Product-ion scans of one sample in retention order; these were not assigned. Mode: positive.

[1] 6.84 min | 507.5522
170.091 (100), 403.711 (87), 459.831 (86), 327.197 (76), 279.082 (75), 445.094 (75), 220.935 (73), 414.145 (73), 295.105 (71), 476.215 (71), 166.082 (70), 215.014 (70), 236.150 (70), 189.164 (68), 381.174 (68), 428.269 (68), 174.051 (67), 209.045 (67), 421.192 (67), 152.069 (65), 383.138 (63), 435.241 (60)

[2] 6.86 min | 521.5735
519.350 (100), 519.834 (75), 149.061 (71), 358.209 (71), 382.196 (71), 409.255 (71), 426.251 (71), 206.106 (70), 409.155 (70), 501.274 (67), 167.140 (66), 385.779 (65), 293.027 (62), 400.280 (62), 461.172 (62), 190.169 (58), 97.102 (56), 177.109 (53), 179.144 (53), 186.078 (53), 243.107 (53), 139.067 (52)

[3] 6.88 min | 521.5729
177.055 (100), 155.064 (52), 141.987 (49), 349.049 (47), 215.087 (43), 486.246 (42), 217.108 (41), 147.999 (40), 187.065 (40), 252.173 (40), 381.176 (40), 161.133 (39), 353.760 (39), 202.076 (38), 477.871 (38), 494.189 (38), 261.140 (38), 370.243 (38), 415.227 (37), 97.108 (36), 283.229 (36), 230.095 (35)

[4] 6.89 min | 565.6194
494.263 (100), 563.392 (80), 144.086 (55), 360.703 (54), 465.296 (54), 316.141 (53), 146.095 (51), 175.095 (51), 225.153 (50), 475.290 (50), 313.271 (49), 464.799 (49), 535.226 (49), 549.247 (49), 223.056 (48), 270.227 (48), 499.267 (48), 536.875 (48), 155.065 (47), 304.886 (47), 379.873 (47), 465.241 (47)

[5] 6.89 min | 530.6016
209.114 (100), 452.653 (80), 87.045 (75), 528.348 (71), 423.216 (69), 450.133 (69), 465.266 (69), 271.154 (68), 265.249 (67), 251.172 (65), 264.148 (65), 377.252 (63), 490.331 (63), 128.106 (60), 145.053 (60), 170.998 (60), 140.991 (59), 165.104 (59), 502.219 (57), 187.073 (56), 463.174 (56), 447.191 (55)

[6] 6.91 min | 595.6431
227.167 (100), 246.233 (95), 312.065 (88), 297.188 (86), 531.275 (85), 593.755 (85), 219.118 (83), 419.219 (83), 509.268 (80), 459.196 (78), 483.294 (78), 193.123 (76), 326.899 (76), 483.036 (75), 525.777 (75), 333.163 (73), 446.708 (73), 556.495 (73), 145.060 (71), 173.076 (71), 292.299 (71), 411.671 (71)

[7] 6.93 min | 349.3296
347.212 (100), 270.316 (71), 259.132 (64), 294.118 (55), 210.209 (53), 296.735 (50), 146.924 (47), 227.115 (45), 207.033 (43), 328.220 (43), 135.074 (41), 224.086 (41), 277.018 (41), 278.896 (41), 306.285 (41), 158.965 (39), 177.157 (38), 272.917 (38), 147.117 (37), 275.102 (37), 277.220 (37), 305.217 (37)

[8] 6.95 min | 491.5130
379.176 (100), 313.269 (98), 489.347 (92), 454.225 (69), 142.080 (68), 379.230 (68), 161.082 (67), 308.220 (63), 378.839 (63), 365.709 (62), 196.162 (61), 485.307 (61), 171.060 (60), 243.095 (60), 459.205 (58), 460.224 (58), 454.272 (57), 201.163 (55), 321.135 (55), 488.368 (55), 312.050 (54), 471.935 (54)

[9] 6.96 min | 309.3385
221.152 (100), 307.218 (73), 168.938 (65), 170.949 (65), 101.007 (62), 218.865 (56), 291.191 (55), 143.028 (52), 157.101 (49), 265.103 (49), 278.294 (49), 289.228 (49), 186.921 (48), 249.076 (48), 113.024 (45), 273.874 (45), 303.262 (45)

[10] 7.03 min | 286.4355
111.122 (100), 207.105 (62), 63.952 (61), 148.062 (59), 247.149 (58), 266.140 (57), 97.965 (53), 109.065 (53), 161.135 (53), 275.173 (53), 220.935 (52), 250.233 (51), 181.158 (49), 166.095 (48), 215.846 (45), 247.005 (45), 253.194 (45), 190.090 (43), 164.109 (42), 284.329 (42), 173.134 (41), 267.129 (41)

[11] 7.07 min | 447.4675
369.297 (100), 370.297 (37), 438.781 (31), 369.111 (29), 152.012 (26), 340.404 (24), 375.704 (24), 432.249 (24), 445.252 (24), 255.075 (24), 393.330 (24), 394.279 (24), 445.753 (24), 310.790 (23), 347.318 (23), 350.385 (23), 214.917 (23), 349.174 (23), 378.262 (23), 409.263 (23), 219.124 (22), 365.153 (22)

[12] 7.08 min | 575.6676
150.107 (100), 573.309 (90), 214.148 (87), 394.335 (85), 534.214 (82), 434.320 (81), 573.350 (79), 141.090 (72), 180.090 (67), 143.090 (66), 520.723 (66), 249.123 (64), 462.173 (64), 555.739 (64), 205.165 (63), 273.137 (60), 559.319 (60), 259.035 (58), 465.275 (58), 466.821 (58), 540.839 (58), 239.079 (57)

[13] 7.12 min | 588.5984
586.330 (100), 208.086 (17), 313.274 (16), 314.279 (16), 569.361 (13), 586.411 (13), 331.138 (12), 568.312 (11), 425.285 (10), 326.167 (9), 581.002 (9), 258.110 (9), 172.114 (9), 323.113 (9), 425.328 (9), 133.099 (9), 518.200 (9), 209.082 (8), 465.965 (8), 494.233 (8), 570.341 (8), 585.374 (8)

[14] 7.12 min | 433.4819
226.952 (100), 396.764 (89), 158.969 (83), 239.158 (81), 322.169 (71), 207.015 (69), 269.024 (69), 183.079 (68), 312.303 (68), 187.119 (67), 299.162 (67), 365.164 (65), 397.700 (65), 149.024 (64), 164.072 (64), 402.699 (63), 365.202 (61), 135.053 (60), 236.097 (59), 305.104 (59), 143.068 (55), 262.952 (55)

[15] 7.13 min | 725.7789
723.445 (100), 440.190 (14), 135.118 (13), 307.095 (13), 358.901 (13), 636.299 (12), 683.413 (11), 329.193 (11), 288.118 (11), 313.788 (11), 179.138 (10), 301.217 (10), 312.813 (10), 435.157 (10), 337.125 (10), 699.340 (10), 281.099 (10), 232.063 (10), 461.239 (10), 658.785 (10), 245.134 (10), 404.206 (10)

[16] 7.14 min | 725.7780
723.447 (100), 655.419 (7), 232.913 (6), 313.286 (6), 320.906 (6), 277.189 (6), 151.113 (6), 723.372 (6), 581.290 (6), 650.756 (6), 625.449 (6), 581.813 (6), 245.168 (5), 425.281 (5), 469.269 (5), 591.341 (5), 639.631 (5), 500.253 (5), 632.315 (5), 723.993 (5), 173.088 (5), 495.259 (5)

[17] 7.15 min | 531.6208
349.186 (100), 233.232 (58), 149.133 (54), 471.726 (54), 478.775 (54), 230.121 (48), 467.315 (48), 101.017 (46), 203.952 (46), 507.288 (46), 441.322 (44), 528.287 (44), 339.724 (43), 397.069 (43), 170.980 (42), 199.048 (42), 284.284 (42), 327.077 (42), 234.223 (41), 471.302 (41), 294.906 (39), 375.237 (39)

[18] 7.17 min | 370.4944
106.084 (100), 309.277 (41), 353.319 (21), 130.879 (20), 290.165 (19), 309.317 (18), 135.118 (18), 171.026 (18), 352.316 (17), 268.303 (17), 341.189 (17), 111.042 (16), 348.204 (16), 111.082 (16), 219.088 (16), 122.105 (15), 313.281 (15), 318.256 (15), 336.143 (15), 152.000 (14), 243.899 (14), 271.321 (14)

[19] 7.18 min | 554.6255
552.267 (100), 551.262 (76), 551.357 (18), 533.259 (17), 264.270 (16), 552.365 (14), 551.446 (9), 442.302 (9), 461.240 (9), 552.407 (9), 506.257 (9), 254.906 (8), 428.273 (8), 536.503 (8), 327.117 (8), 391.163 (8), 477.286 (8), 418.854 (8), 422.231 (7), 523.243 (7), 293.923 (7), 449.127 (7)

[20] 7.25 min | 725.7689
635.258 (100), 723.379 (91), 289.219 (81), 349.185 (78), 425.116 (76), 223.126 (75), 518.335 (74), 118.123 (72), 368.696 (72), 369.296 (72), 469.156 (72), 97.096 (71), 637.432 (71), 639.311 (71), 657.905 (71), 712.901 (71), 161.131 (68), 547.352 (68), 147.082 (66), 537.417 (65), 722.293 (65), 191.108 (63)

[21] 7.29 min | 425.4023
365.193 (100), 220.932 (72), 288.929 (51), 207.058 (47), 371.249 (45), 368.196 (43), 280.155 (41), 423.352 (41), 124.085 (39), 142.996 (38), 187.026 (38), 273.102 (38), 131.018 (37), 64.047 (36), 351.699 (35), 337.194 (34), 384.258 (34), 124.989 (33), 253.187 (33), 324.673 (33), 391.241 (33), 273.152 (32)

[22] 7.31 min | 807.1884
804.314 (100), 803.814 (99), 803.553 (91), 453.179 (80), 805.565 (69), 711.290 (68), 804.815 (68), 803.322 (67), 493.205 (61), 775.162 (57), 229.143 (52), 288.941 (52), 801.363 (52), 802.276 (48), 471.305 (47), 720.286 (47), 385.151 (46), 286.178 (45), 668.264 (45), 707.130 (45), 195.133 (44), 264.929 (44)

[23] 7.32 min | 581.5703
553.279 (100), 421.238 (99), 501.374 (86), 579.391 (83), 494.268 (60), 515.311 (56), 183.087 (46), 580.006 (46), 289.262 (40), 490.370 (39), 493.257 (37), 503.402 (36), 453.089 (36), 480.305 (36), 337.737 (35), 436.172 (34), 537.240 (33), 556.297 (33), 436.255 (33), 262.251 (32), 300.142 (32), 344.112 (32)

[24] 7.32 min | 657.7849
226.949 (100), 655.266 (97), 312.090 (65), 251.115 (57), 351.176 (57), 392.082 (57), 327.145 (56), 386.245 (56), 655.377 (56), 406.266 (55), 466.234 (55), 491.243 (53), 307.226 (52), 324.127 (52), 313.260 (51), 468.448 (51), 281.090 (50), 553.224 (50), 621.336 (50), 335.248 (49), 348.206 (49), 506.218 (49)

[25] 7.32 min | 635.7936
459.436 (100), 460.444 (60), 405.411 (38), 406.407 (30), 442.434 (23), 441.431 (20), 362.920 (17), 423.416 (16), 633.391 (16), 145.071 (15), 387.395 (14), 618.378 (13), 633.446 (13), 149.130 (12), 293.287 (11), 313.270 (11), 378.034 (11), 137.128 (11), 349.291 (10), 388.391 (10), 619.284 (10), 97.098 (10)

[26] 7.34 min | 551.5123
461.233 (100), 462.226 (76), 463.215 (73), 523.268 (53), 533.255 (49), 277.148 (47), 193.976 (45), 199.781 (40), 508.235 (40), 264.263 (39), 231.223 (38), 479.281 (38), 505.060 (38), 136.974 (37), 446.237 (37), 523.861 (37), 299.174 (36), 365.139 (36), 421.227 (36), 461.775 (36), 350.766 (35), 476.719 (35)

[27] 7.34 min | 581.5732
579.385 (100), 501.380 (53), 421.233 (47), 553.277 (38), 494.264 (30), 576.872 (25), 321.229 (25), 479.245 (25), 554.286 (25), 529.987 (22), 422.244 (22), 437.295 (22), 493.271 (22), 187.107 (21), 507.276 (21), 379.657 (20), 169.087 (20), 537.256 (20), 560.779 (20), 519.217 (20), 508.283 (19), 577.971 (18)

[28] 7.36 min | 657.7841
655.442 (100), 599.237 (60), 432.246 (54), 530.647 (53), 512.317 (47), 632.972 (47), 291.243 (46), 655.284 (46), 135.112 (45), 654.743 (45), 655.884 (45), 247.209 (44), 257.134 (44), 656.278 (44), 131.070 (43), 249.942 (42), 495.141 (42), 518.189 (42), 430.259 (41), 624.326 (41), 401.205 (40), 437.878 (40)

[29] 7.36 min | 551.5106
464.222 (100), 462.246 (80), 205.095 (72), 533.286 (66), 449.190 (65), 337.654 (62), 236.249 (58), 429.293 (57), 463.214 (57), 501.213 (56), 461.232 (55), 197.104 (52), 449.471 (50), 176.140 (48), 129.057 (47), 251.075 (47), 282.270 (47), 329.134 (47), 107.081 (46), 332.217 (46), 264.272 (45), 282.307 (45)

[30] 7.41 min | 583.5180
581.311 (100), 540.232 (49), 568.236 (48), 539.229 (43), 580.384 (35), 554.249 (30), 421.235 (23), 581.420 (21), 569.237 (21), 502.384 (20), 482.235 (18), 137.064 (18), 390.197 (17), 489.194 (17), 501.337 (16), 352.333 (16), 238.142 (16), 196.141 (15), 559.342 (15), 326.892 (15), 336.875 (15), 347.217 (15)

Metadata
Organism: Cyanobacteria
MS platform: maXis
Preparation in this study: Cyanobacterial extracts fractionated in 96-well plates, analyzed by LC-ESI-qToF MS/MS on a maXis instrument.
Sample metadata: method: LC-ESI-qToF MS/MS, maXis
Title: Cyanobacteria
